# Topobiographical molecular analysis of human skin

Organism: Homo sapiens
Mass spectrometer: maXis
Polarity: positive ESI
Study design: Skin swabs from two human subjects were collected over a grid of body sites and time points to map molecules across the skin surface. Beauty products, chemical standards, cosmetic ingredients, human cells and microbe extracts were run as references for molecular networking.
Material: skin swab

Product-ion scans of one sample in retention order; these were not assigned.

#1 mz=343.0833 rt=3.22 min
105.033 → 503
107.039 → 57
149.061 → 76
155.047 → 55
163.074 → 999
164.076 → 242
181.048 → 117
209.118 → 117
230.067 → 85
283.026 → 125

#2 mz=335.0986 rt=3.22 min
105.032 → 180
149.058 → 258
150.062 → 98
151.109 → 111
160.986 → 125
197.008 → 108
215.026 → 108
230.068 → 999
231.068 → 98
267.049 → 135

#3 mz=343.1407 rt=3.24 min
83.041 → 54
105.032 → 332
106.034 → 84
128.042 → 56
151.077 → 54
160.053 → 54
163.074 → 999
164.079 → 100
226.057 → 67
307.092 → 56

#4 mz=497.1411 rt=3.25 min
151.038 → 999
152.040 → 160
169.049 → 160
185.079 → 344
251.160 → 108
275.090 → 113
295.080 → 177
313.091 → 363
314.091 → 137
337.099 → 115

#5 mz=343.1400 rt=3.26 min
105.032 → 594
106.036 → 91
117.069 → 76
135.044 → 79
163.074 → 999
164.077 → 217
179.106 → 94
195.048 → 76
197.086 → 76
334.709 → 76

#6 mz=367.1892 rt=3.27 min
195.101 → 47
251.123 → 60
309.168 → 53
365.134 → 999
365.185 → 88
365.222 → 47

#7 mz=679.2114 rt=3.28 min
217.169 → 49
335.167 → 60
337.104 → 457
349.171 → 56
351.178 → 58
365.133 → 999
366.137 → 387
367.169 → 64
479.147 → 51
510.258 → 49

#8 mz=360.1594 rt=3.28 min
105.032 → 346
106.034 → 66
163.073 → 999
164.078 → 145
321.107 → 50

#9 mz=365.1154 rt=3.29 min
105.032 → 999
195.098 → 677
211.063 → 457
243.096 → 711
252.127 → 915
262.094 → 474
291.155 → 677
293.141 → 881
309.164 → 813
363.185 → 610

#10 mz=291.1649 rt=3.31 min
101.058 → 227
111.042 → 322
127.072 → 120
129.052 → 248
183.100 → 145
201.111 → 999
202.113 → 210
273.169 → 393
274.169 → 158
289.104 → 147

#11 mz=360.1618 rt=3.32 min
105.032 → 312
149.057 → 41
163.074 → 999
164.077 → 177
321.107 → 41
343.127 → 56

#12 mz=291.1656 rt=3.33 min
101.058 → 86
111.043 → 173
129.053 → 248
147.062 → 42
183.101 → 78
201.111 → 999
202.114 → 123
273.167 → 316
274.171 → 71

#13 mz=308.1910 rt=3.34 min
111.042 → 61
129.054 → 112
183.100 → 94
201.111 → 999
202.113 → 121
273.168 → 307
274.169 → 93
291.176 → 68

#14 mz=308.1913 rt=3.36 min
111.042 → 123
129.054 → 155
183.099 → 79
201.110 → 999
202.114 → 162
273.167 → 571
274.170 → 152
291.181 → 42

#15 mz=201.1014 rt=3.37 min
101.058 → 339
109.099 → 101
111.043 → 999
112.046 → 93
123.088 → 66
129.054 → 459
155.103 → 150
183.097 → 106
184.104 → 88
197.072 → 69

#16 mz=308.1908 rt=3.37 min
101.058 → 46
111.043 → 93
129.053 → 83
183.101 → 40
184.102 → 50
201.111 → 999
202.114 → 187
273.168 → 483
274.171 → 94

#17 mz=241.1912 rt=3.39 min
95.089 → 475
105.065 → 336
123.121 → 326
163.074 → 999
183.078 → 307
201.109 → 742
207.099 → 307
207.133 → 326
209.151 → 425
239.232 → 435

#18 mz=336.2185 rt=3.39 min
105.028 → 806
111.123 → 935
145.063 → 870
163.103 → 806
209.115 → 806
215.091 → 870
239.232 → 999
249.082 → 902
255.095 → 806
293.100 → 870

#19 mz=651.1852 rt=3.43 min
180.076 → 95
209.090 → 98
217.029 → 102
313.169 → 214
317.095 → 95
337.105 → 999
338.109 → 298
339.121 → 105
351.211 → 105
489.763 → 116

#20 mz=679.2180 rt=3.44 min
137.061 → 92
151.040 → 107
220.100 → 75
314.093 → 75
337.102 → 574
338.105 → 234
365.133 → 999
366.138 → 296
389.183 → 112
589.200 → 77

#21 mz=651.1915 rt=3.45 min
125.061 → 79
149.056 → 99
167.078 → 77
261.814 → 67
335.188 → 109
337.101 → 999
338.105 → 203
339.113 → 89
455.770 → 69
649.309 → 72

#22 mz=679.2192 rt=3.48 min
131.087 → 67
137.062 → 72
187.079 → 70
220.998 → 72
337.101 → 593
338.106 → 202
363.180 → 102
365.133 → 999
365.191 → 87
366.136 → 364

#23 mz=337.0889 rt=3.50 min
109.101 → 215
183.065 → 264
188.078 → 215
193.167 → 274
197.044 → 225
273.201 → 264
313.157 → 245
322.314 → 235
335.180 → 999
335.228 → 225

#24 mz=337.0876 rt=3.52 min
111.079 → 380
217.111 → 352
244.100 → 451
258.054 → 352
280.086 → 380
317.120 → 352
318.109 → 380
326.112 → 338
335.145 → 422
335.183 → 999

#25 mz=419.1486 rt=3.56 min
145.062 → 248
167.068 → 548
173.057 → 300
190.061 → 292
205.085 → 999
217.084 → 248
235.095 → 433
247.095 → 298
265.105 → 362
383.146 → 315

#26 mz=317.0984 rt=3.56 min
105.031 → 221
106.035 → 194
107.048 → 102
149.058 → 999
150.061 → 154
177.089 → 798
178.091 → 85
179.100 → 72
315.120 → 80
315.171 → 102

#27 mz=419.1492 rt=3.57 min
145.063 → 282
167.069 → 406
173.058 → 199
205.084 → 999
217.085 → 419
235.095 → 645
247.098 → 192
265.106 → 348
383.146 → 308
401.158 → 212

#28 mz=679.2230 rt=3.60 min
116.066 → 55
137.099 → 42
335.214 → 41
337.102 → 483
338.104 → 153
365.134 → 999
366.137 → 228
527.151 → 44

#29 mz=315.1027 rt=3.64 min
105.032 → 426
106.037 → 134
123.039 → 67
132.044 → 64
149.058 → 999
150.063 → 139
177.090 → 514
178.092 → 139
275.071 → 83
313.159 → 83

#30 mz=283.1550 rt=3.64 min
107.047 → 999
125.094 → 92
145.126 → 70
149.136 → 75
185.018 → 97
190.129 → 111
232.088 → 72
233.136 → 86
243.231 → 139
283.159 → 114

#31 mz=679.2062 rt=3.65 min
193.123 → 67
234.139 → 60
331.103 → 53
337.104 → 393
338.107 → 70
365.134 → 999
365.205 → 58
366.136 → 190
367.134 → 65
533.134 → 48

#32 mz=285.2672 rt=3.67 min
91.054 → 557
113.023 → 697
199.039 → 557
213.096 → 627
227.170 → 581
253.121 → 604
268.099 → 627
276.163 → 697
278.693 → 720
283.156 → 999

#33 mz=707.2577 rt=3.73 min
123.088 → 44
167.075 → 44
231.137 → 46
257.148 → 46
273.145 → 55
319.141 → 47
365.134 → 999
366.136 → 385
367.138 → 137
391.208 → 80

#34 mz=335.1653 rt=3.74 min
105.035 → 218
148.087 → 210
149.056 → 764
150.062 → 999
151.060 → 244
181.045 → 202
194.097 → 202
221.119 → 210
254.093 → 202
259.830 → 218

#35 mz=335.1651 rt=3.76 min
105.032 → 534
125.056 → 233
144.059 → 233
147.987 → 223
149.056 → 669
150.063 → 999
167.092 → 233
169.045 → 262
204.069 → 252
243.169 → 233

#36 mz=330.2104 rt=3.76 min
105.031 → 319
127.014 → 49
130.039 → 53
149.058 → 999
165.086 → 53
209.115 → 95
228.097 → 53
282.126 → 53
295.189 → 247
300.092 → 99

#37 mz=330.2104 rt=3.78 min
105.033 → 197
149.058 → 999
157.084 → 62
189.089 → 75
207.139 → 60
209.116 → 244
277.178 → 92
279.138 → 64
295.188 → 229
296.200 → 62

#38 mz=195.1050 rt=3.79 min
105.032 → 999
106.033 → 104
123.043 → 149
124.044 → 102
138.013 → 52
165.067 → 45
193.101 → 42

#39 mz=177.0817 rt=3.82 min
95.049 → 131
105.033 → 999
106.036 → 226
123.044 → 200
125.047 → 137
129.020 → 316
147.032 → 158
160.987 → 142
167.055 → 137
175.147 → 147

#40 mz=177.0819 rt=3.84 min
77.004 → 59
100.074 → 46
105.033 → 999
106.035 → 121
107.070 → 48
113.057 → 46
123.043 → 133
129.023 → 97
147.029 → 71
175.144 → 103

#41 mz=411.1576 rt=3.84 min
217.082 → 999
218.086 → 120
223.079 → 104
311.121 → 51

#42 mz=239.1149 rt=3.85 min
105.031 → 611
121.067 → 85
123.119 → 50
154.988 → 83
163.074 → 999
164.078 → 101
179.140 → 53
198.056 → 68
207.082 → 61
223.170 → 83

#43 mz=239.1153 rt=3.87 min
105.031 → 322
106.035 → 166
145.063 → 40
163.074 → 999
164.077 → 89

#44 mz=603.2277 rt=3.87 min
143.109 → 50
210.028 → 52
261.110 → 190
262.117 → 68
365.134 → 999
366.138 → 291
422.675 → 50
456.772 → 49
489.297 → 49
498.168 → 49

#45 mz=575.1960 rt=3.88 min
109.089 → 60
160.106 → 60
261.108 → 323
262.112 → 71
277.215 → 69
337.102 → 999
338.108 → 259
339.115 → 76
365.134 → 195
366.136 → 73

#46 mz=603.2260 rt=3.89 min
180.092 → 48
247.153 → 47
261.106 → 137
365.134 → 999
366.137 → 228
367.139 → 76
367.173 → 60
463.048 → 47
541.581 → 47
601.277 → 57

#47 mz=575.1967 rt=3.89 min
131.086 → 69
177.129 → 82
261.107 → 337
262.107 → 220
335.184 → 104
337.103 → 999
338.105 → 340
339.106 → 69
365.136 → 183
366.137 → 112

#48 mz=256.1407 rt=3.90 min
105.031 → 315
105.063 → 40
106.036 → 104
117.088 → 40
163.074 → 999
164.078 → 137
184.170 → 42
219.213 → 55
236.087 → 67
239.133 → 44

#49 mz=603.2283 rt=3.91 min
143.109 → 95
187.074 → 102
244.146 → 110
261.106 → 136
304.187 → 95
365.133 → 999
366.137 → 132
371.212 → 98
387.153 → 163
434.148 → 98

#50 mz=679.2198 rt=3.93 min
155.198 → 83
157.105 → 77
337.100 → 742
338.103 → 154
352.209 → 86
365.133 → 999
366.139 → 345
402.194 → 91
409.161 → 83
452.769 → 86

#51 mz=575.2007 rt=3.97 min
198.050 → 48
261.107 → 533
262.114 → 69
334.684 → 60
334.989 → 50
337.103 → 999
338.109 → 269
340.065 → 63
358.083 → 140
365.130 → 62

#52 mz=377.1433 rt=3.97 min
105.032 → 80
160.991 → 77
163.073 → 76
178.998 → 77
197.009 → 130
215.025 → 64
258.099 → 999
277.074 → 88
295.086 → 115
313.093 → 65

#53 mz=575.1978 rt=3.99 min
261.107 → 311
262.111 → 80
337.103 → 999
338.106 → 262
339.113 → 45
361.229 → 45
365.140 → 61

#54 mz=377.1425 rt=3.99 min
112.992 → 143
149.059 → 140
178.998 → 146
182.085 → 79
197.010 → 106
258.100 → 999
259.096 → 152
278.079 → 88
313.094 → 94
337.098 → 97

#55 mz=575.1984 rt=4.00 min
133.099 → 61
261.107 → 332
262.110 → 64
337.103 → 999
337.160 → 64
337.197 → 50
338.106 → 226
339.104 → 60
340.068 → 50
365.130 → 55

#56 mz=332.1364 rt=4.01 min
105.032 → 386
137.059 → 64
146.073 → 62
149.057 → 999
150.061 → 245
180.001 → 50
193.071 → 52
200.058 → 52
229.098 → 50
295.081 → 69

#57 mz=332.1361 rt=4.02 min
105.032 → 237
149.058 → 999
150.061 → 106
151.094 → 47
164.108 → 43
245.194 → 47
275.083 → 45
277.179 → 65
278.222 → 63
295.221 → 47

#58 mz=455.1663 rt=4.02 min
199.011 → 489
217.152 → 530
249.054 → 550
261.110 → 999
278.036 → 550
295.074 → 612
310.103 → 530
351.161 → 591
439.214 → 550
453.206 → 673

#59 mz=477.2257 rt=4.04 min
105.032 → 420
106.034 → 53
117.090 → 246
163.073 → 999
164.076 → 163
239.126 → 739
240.129 → 115

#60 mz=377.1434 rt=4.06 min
145.069 → 42
160.988 → 77
179.000 → 50
258.100 → 999
259.104 → 109
277.075 → 62
295.082 → 87
313.093 → 49

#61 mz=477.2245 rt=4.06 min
105.033 → 203
106.036 → 58
117.091 → 134
163.074 → 999
164.078 → 85
239.126 → 642
240.130 → 102
445.235 → 44

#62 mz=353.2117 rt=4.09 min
145.960 → 390
168.074 → 406
177.995 → 359
223.078 → 421
228.109 → 374
264.180 → 374
283.155 → 374
292.233 → 374
335.189 → 625
351.211 → 999

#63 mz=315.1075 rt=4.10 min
105.032 → 232
109.099 → 67
139.115 → 67
149.058 → 999
150.061 → 136
155.106 → 124
163.121 → 72
177.090 → 423
295.227 → 99
313.199 → 114

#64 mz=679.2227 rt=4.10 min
155.107 → 109
173.117 → 99
295.223 → 123
337.102 → 607
338.108 → 184
348.271 → 140
353.234 → 143
365.133 → 999
366.138 → 271
367.150 → 92

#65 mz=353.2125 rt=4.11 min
97.062 → 285
159.116 → 298
196.074 → 285
255.130 → 298
260.211 → 298
271.259 → 389
289.151 → 311
316.670 → 311
335.219 → 285
351.214 → 999

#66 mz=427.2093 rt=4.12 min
119.084 → 342
121.100 → 434
233.071 → 447
251.148 → 355
331.121 → 355
364.114 → 355
365.134 → 473
425.151 → 394
425.207 → 526
425.248 → 999

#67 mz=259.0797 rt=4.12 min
105.037 → 345
158.122 → 382
164.077 → 506
187.068 → 345
199.167 → 999
201.089 → 358
207.130 → 432
215.062 → 345
239.115 → 345
257.246 → 752

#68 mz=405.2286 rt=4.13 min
217.142 → 267
227.127 → 144
229.144 → 98
233.078 → 103
241.158 → 98
245.137 → 455
369.224 → 295
387.237 → 999
388.239 → 267
389.245 → 109

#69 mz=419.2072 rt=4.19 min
101.057 → 201
111.043 → 210
129.048 → 95
201.110 → 999
202.112 → 106
273.167 → 407
291.178 → 75
298.166 → 69
401.217 → 838
402.220 → 290

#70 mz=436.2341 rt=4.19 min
101.058 → 90
111.041 → 86
201.111 → 999
235.131 → 72
273.165 → 450
274.163 → 101
291.181 → 103
377.155 → 182
401.214 → 959
402.220 → 189

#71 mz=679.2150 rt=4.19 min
275.087 → 59
300.939 → 55
337.102 → 714
338.106 → 75
345.154 → 55
365.133 → 999
366.137 → 161
505.302 → 65
587.955 → 59
644.333 → 63

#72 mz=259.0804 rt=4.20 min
106.035 → 825
113.057 → 302
146.990 → 302
163.075 → 314
164.078 → 581
165.087 → 302
167.145 → 407
181.155 → 348
250.115 → 302
257.245 → 999

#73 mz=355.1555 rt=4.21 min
163.073 → 265
178.075 → 168
209.118 → 168
210.125 → 168
235.131 → 999
236.136 → 210
240.100 → 203
291.051 → 272
315.066 → 175
323.099 → 189

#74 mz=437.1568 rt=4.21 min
186.020 → 128
201.110 → 557
377.156 → 999
378.164 → 143
397.118 → 133
401.217 → 271
402.221 → 209
435.206 → 190
435.237 → 148
435.264 → 209

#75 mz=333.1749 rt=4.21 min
105.033 → 317
106.043 → 51
115.073 → 189
149.058 → 999
150.063 → 196
177.086 → 95
183.100 → 73
195.098 → 68
201.110 → 119
331.115 → 65

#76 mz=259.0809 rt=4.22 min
98.105 → 382
103.073 → 573
106.107 → 382
111.077 → 397
164.076 → 646
171.106 → 397
193.073 → 411
205.172 → 382
240.129 → 411
257.249 → 999

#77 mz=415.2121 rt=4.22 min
125.093 → 402
169.120 → 402
171.100 → 662
189.112 → 554
227.124 → 999
259.091 → 673
260.091 → 391
261.108 → 803
262.110 → 423
397.213 → 413

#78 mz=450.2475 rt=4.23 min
125.096 → 82
189.112 → 71
227.127 → 348
245.137 → 999
246.140 → 187
336.093 → 67
397.217 → 261
398.225 → 80
415.229 → 678
416.234 → 129

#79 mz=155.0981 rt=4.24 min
95.050 → 181
95.084 → 155
96.052 → 66
97.030 → 66
107.086 → 84
109.100 → 999
110.103 → 150
111.108 → 66
137.094 → 310
138.097 → 81

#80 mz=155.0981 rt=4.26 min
95.047 → 86
95.083 → 56
97.990 → 61
99.042 → 61
109.062 → 86
109.100 → 999
119.086 → 110
137.096 → 296
138.099 → 130
146.056 → 69

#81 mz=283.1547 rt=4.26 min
105.032 → 67
107.047 → 999
121.065 → 78
133.064 → 107
147.078 → 131
175.092 → 87
189.125 → 212
201.185 → 73
249.186 → 90
264.164 → 75

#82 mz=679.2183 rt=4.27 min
337.103 → 753
338.106 → 162
339.107 → 95
362.204 → 155
365.133 → 999
366.137 → 479
367.141 → 132
449.265 → 101
547.329 → 95
677.378 → 118

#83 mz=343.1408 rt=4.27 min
91.052 → 43
92.992 → 52
105.033 → 398
163.073 → 999
164.078 → 167
267.165 → 41
290.183 → 43

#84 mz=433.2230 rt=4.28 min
171.101 → 114
189.114 → 78
227.127 → 858
228.130 → 142
245.136 → 516
246.140 → 84
397.220 → 321
398.224 → 124
415.230 → 999
416.234 → 187

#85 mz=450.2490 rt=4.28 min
171.103 → 100
227.126 → 596
228.131 → 64
245.136 → 406
246.140 → 46
397.221 → 262
398.221 → 89
415.230 → 999
416.234 → 109

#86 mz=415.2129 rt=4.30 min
171.099 → 436
183.103 → 211
189.108 → 281
197.080 → 309
227.125 → 999
261.104 → 303
262.113 → 260
397.219 → 521
398.226 → 253
413.217 → 303

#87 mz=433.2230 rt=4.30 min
125.094 → 102
189.108 → 93
227.126 → 802
228.129 → 97
245.136 → 517
246.141 → 157
397.221 → 295
398.225 → 88
415.230 → 999
416.232 → 143

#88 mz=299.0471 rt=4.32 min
105.035 → 208
107.048 → 999
133.064 → 190
177.091 → 310
223.022 → 148
239.238 → 155
241.160 → 141
257.245 → 376
281.050 → 387
297.224 → 176

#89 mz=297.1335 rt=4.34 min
105.031 → 52
107.047 → 999
108.054 → 43
133.061 → 66
177.089 → 119
257.243 → 165
258.249 → 66
275.257 → 56

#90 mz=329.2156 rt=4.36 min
105.031 → 100
127.110 → 131
139.111 → 131
149.058 → 999
157.122 → 222
275.202 → 119
286.281 → 103
291.202 → 147
293.208 → 337
295.227 → 144

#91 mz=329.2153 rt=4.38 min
105.034 → 209
149.057 → 999
211.129 → 153
286.282 → 131
293.204 → 162
295.225 → 94
296.068 → 87
311.208 → 115
327.183 → 131
327.254 → 103

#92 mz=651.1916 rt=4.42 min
129.068 → 100
153.004 → 65
183.114 → 68
261.112 → 84
302.276 → 63
337.105 → 999
338.105 → 310
353.072 → 86
393.095 → 61
508.287 → 68

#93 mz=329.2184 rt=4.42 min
105.032 → 471
133.096 → 147
135.079 → 160
139.110 → 134
149.057 → 999
157.121 → 144
286.274 → 150
293.207 → 287
311.217 → 144
319.198 → 104

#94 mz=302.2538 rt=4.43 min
95.090 → 85
141.094 → 100
236.235 → 224
237.240 → 127
249.222 → 94
264.229 → 118
266.246 → 999
267.249 → 291
283.155 → 106
285.276 → 176

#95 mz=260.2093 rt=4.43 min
106.085 → 462
109.101 → 172
113.058 → 186
185.148 → 172
186.077 → 165
189.042 → 172
199.167 → 999
200.165 → 165
208.047 → 172
243.212 → 172

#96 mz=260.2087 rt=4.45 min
106.085 → 999
114.059 → 329
139.111 → 671
164.080 → 342
166.082 → 315
176.101 → 342
183.138 → 342
199.167 → 602
227.164 → 547
242.208 → 356

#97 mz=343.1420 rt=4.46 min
105.032 → 331
106.035 → 42
163.074 → 999
164.076 → 124
291.189 → 65

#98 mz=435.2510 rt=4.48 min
125.092 → 924
138.064 → 547
227.122 → 697
243.175 → 490
255.175 → 490
312.910 → 490
376.214 → 585
399.234 → 980
400.243 → 867
433.251 → 999

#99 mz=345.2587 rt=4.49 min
105.032 → 481
121.067 → 104
155.099 → 85
163.074 → 999
164.078 → 141
170.039 → 85
226.215 → 101
273.063 → 85
300.133 → 82
328.075 → 85

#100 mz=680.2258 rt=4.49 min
161.093 → 75
313.209 → 80
337.103 → 771
338.106 → 206
339.172 → 83
365.134 → 999
366.139 → 336
367.141 → 73
369.234 → 73
398.252 → 73

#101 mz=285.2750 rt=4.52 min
105.030 → 51
113.059 → 49
202.994 → 40
240.230 → 999
241.233 → 199
242.184 → 43
251.201 → 40
283.150 → 61

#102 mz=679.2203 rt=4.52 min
158.115 → 49
243.978 → 49
261.116 → 56
337.104 → 471
338.105 → 80
339.107 → 56
365.135 → 999
366.139 → 236
378.905 → 46
439.133 → 66

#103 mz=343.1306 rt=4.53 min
105.032 → 310
155.102 → 47
163.074 → 999
164.078 → 140
234.081 → 45
288.199 → 45
294.084 → 47
302.148 → 47
306.163 → 45
313.674 → 59

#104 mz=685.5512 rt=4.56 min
227.029 → 102
236.041 → 102
240.229 → 999
241.235 → 180
287.086 → 106
292.195 → 106
315.186 → 106
343.294 → 505
344.299 → 114
507.230 → 102

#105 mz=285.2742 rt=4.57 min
107.080 → 208
111.043 → 166
113.053 → 250
117.006 → 215
184.073 → 187
201.179 → 173
202.133 → 180
240.229 → 999
241.233 → 368
283.195 → 194

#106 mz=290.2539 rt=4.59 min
106.087 → 49
254.246 → 164
255.247 → 52
272.255 → 176
275.192 → 52
288.287 → 999

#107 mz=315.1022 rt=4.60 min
105.031 → 421
111.043 → 66
149.059 → 999
163.078 → 63
171.030 → 68
177.089 → 446
178.094 → 93
287.130 → 61
295.226 → 61
297.096 → 71

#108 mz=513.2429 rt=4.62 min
134.039 → 433
191.931 → 490
201.109 → 528
247.081 → 603
274.161 → 490
307.120 → 452
321.110 → 999
375.151 → 490
458.315 → 452
461.307 → 452

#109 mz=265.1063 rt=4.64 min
99.082 → 413
111.041 → 369
129.019 → 413
141.020 → 434
167.002 → 413
185.009 → 955
203.020 → 413
221.029 → 391
223.091 → 478
229.090 → 999

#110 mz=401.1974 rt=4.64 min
130.082 → 152
163.075 → 384
183.100 → 254
201.111 → 999
202.118 → 322
239.143 → 316
250.103 → 152
273.172 → 209
387.295 → 158
399.232 → 389

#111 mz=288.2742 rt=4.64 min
105.026 → 833
113.057 → 666
118.036 → 766
134.101 → 699
229.083 → 866
241.234 → 733
245.007 → 999
254.010 → 766
275.103 → 899
286.287 → 733

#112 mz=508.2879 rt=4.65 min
111.042 → 181
201.110 → 268
273.168 → 999
274.170 → 195
401.215 → 823
402.217 → 240
473.272 → 984
474.277 → 199
475.279 → 109
491.282 → 145

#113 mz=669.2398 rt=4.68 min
95.064 → 608
169.098 → 673
185.126 → 739
227.134 → 695
260.060 → 587
309.141 → 978
365.122 → 999
411.263 → 587
504.881 → 652
667.367 → 782

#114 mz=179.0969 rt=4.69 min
97.026 → 139
97.991 → 151
105.032 → 575
116.060 → 151
123.042 → 999
135.074 → 151
149.131 → 163
159.038 → 139
161.094 → 918
177.089 → 540

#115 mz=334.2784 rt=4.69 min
105.032 → 139
149.057 → 999
150.063 → 216
193.107 → 64
235.110 → 64
251.236 → 86
280.257 → 68
298.272 → 68
316.282 → 307
317.291 → 70

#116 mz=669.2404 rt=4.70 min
110.071 → 568
167.083 → 999
239.118 → 548
280.264 → 607
316.284 → 804
351.959 → 627
394.835 → 548
609.252 → 783
627.363 → 548
637.382 → 646

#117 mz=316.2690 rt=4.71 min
105.033 → 131
149.057 → 346
177.089 → 107
214.213 → 56
248.236 → 59
250.250 → 204
251.253 → 71
280.262 → 999
281.263 → 195
298.275 → 81

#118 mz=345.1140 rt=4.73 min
95.088 → 61
105.032 → 285
129.072 → 52
133.060 → 54
163.073 → 999
164.077 → 107
212.095 → 54
229.109 → 54
310.050 → 67
334.134 → 63
